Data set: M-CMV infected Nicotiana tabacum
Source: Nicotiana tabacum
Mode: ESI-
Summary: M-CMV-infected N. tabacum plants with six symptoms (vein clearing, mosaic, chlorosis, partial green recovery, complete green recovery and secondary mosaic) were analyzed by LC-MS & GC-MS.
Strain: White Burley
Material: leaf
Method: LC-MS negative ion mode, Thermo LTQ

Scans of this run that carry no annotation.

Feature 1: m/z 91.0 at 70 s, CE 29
strong (>30%): 90.9
medium (5-30%): 89.9

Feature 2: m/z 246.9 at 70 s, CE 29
strong (>30%): 202.9 160.9

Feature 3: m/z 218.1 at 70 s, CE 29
strong (>30%): 120.7

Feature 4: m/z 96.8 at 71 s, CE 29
strong (>30%): 96.7
weak (<5%): 52.7

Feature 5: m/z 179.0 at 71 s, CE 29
strong (>30%): 163.0 160.9 134.8
medium (5-30%): 162.4 143.0 136.0 134.1 131.0 118.9 92.8 88.8
weak (<5%): 106.8 100.7

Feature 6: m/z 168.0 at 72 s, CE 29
strong (>30%): 147.9 124.0
weak (<5%): 149.0

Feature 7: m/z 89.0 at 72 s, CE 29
strong (>30%): 88.8
weak (<5%): 74.9

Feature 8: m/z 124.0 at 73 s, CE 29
strong (>30%): 79.7 61.6
medium (5-30%): 123.8 104.8 79.0
weak (<5%): 105.8

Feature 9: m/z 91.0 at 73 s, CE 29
strong (>30%): 90.7
weak (<5%): 76.9 60.9

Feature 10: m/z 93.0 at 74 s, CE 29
strong (>30%): 92.8
weak (<5%): 73.9 73.0 59.9

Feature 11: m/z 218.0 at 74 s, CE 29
strong (>30%): 120.8

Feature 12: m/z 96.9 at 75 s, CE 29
strong (>30%): 96.8
weak (<5%): 52.6

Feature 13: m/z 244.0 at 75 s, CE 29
strong (>30%): 225.9 163.9 117.9 95.7
medium (5-30%): 227.0 198.0 181.8 165.0 161.9 119.0
weak (<5%): 80.8

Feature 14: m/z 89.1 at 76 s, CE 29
strong (>30%): 88.8

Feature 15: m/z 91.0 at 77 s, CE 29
strong (>30%): 90.7
weak (<5%): 89.0 76.9 70.9 60.0

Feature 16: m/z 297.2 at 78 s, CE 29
strong (>30%): 178.9 160.8 134.9
medium (5-30%): 142.9 130.9 118.8 112.9 100.7 88.7
weak (<5%): 180.0

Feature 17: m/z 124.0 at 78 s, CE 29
strong (>30%): 123.8 79.6 61.7
medium (5-30%): 104.9
weak (<5%): 91.9 78.5

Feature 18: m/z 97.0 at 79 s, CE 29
strong (>30%): 96.7
weak (<5%): 52.7

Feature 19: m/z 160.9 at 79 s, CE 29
strong (>30%): 116.7
medium (5-30%): 160.8 132.8 130.9
weak (<5%): 142.7 112.9 100.8

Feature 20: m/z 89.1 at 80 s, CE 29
strong (>30%): 88.7
weak (<5%): 58.9

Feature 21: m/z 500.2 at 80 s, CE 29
strong (>30%): 294.0 223.0
medium (5-30%): 456.2 385.1 338.1 295.1 276.1 224.0
weak (<5%): 207.9

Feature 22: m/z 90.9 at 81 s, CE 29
strong (>30%): 90.7
weak (<5%): 72.0

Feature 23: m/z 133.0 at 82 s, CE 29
strong (>30%): 133.0
weak (<5%): 115.0

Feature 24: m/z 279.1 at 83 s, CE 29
strong (>30%): 243.0
medium (5-30%): 111.0
weak (<5%): 243.9

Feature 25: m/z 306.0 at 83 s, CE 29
strong (>30%): 306.1 288.1 287.2 133.1
medium (5-30%): 283.1 281.0 279.0 261.0 247.1 242.2 202.8 189.2 178.8 172.1 143.0 134.1 118.0 112.7

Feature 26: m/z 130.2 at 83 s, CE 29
strong (>30%): 129.9
weak (<5%): 129.1

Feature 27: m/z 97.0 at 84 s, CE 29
strong (>30%): 96.7
weak (<5%): 52.8

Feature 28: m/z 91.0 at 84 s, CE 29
strong (>30%): 90.7
weak (<5%): 71.9 70.9

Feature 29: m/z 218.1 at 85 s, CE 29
strong (>30%): 87.8
medium (5-30%): 146.1

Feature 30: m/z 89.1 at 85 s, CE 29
strong (>30%): 88.8
weak (<5%): 74.8
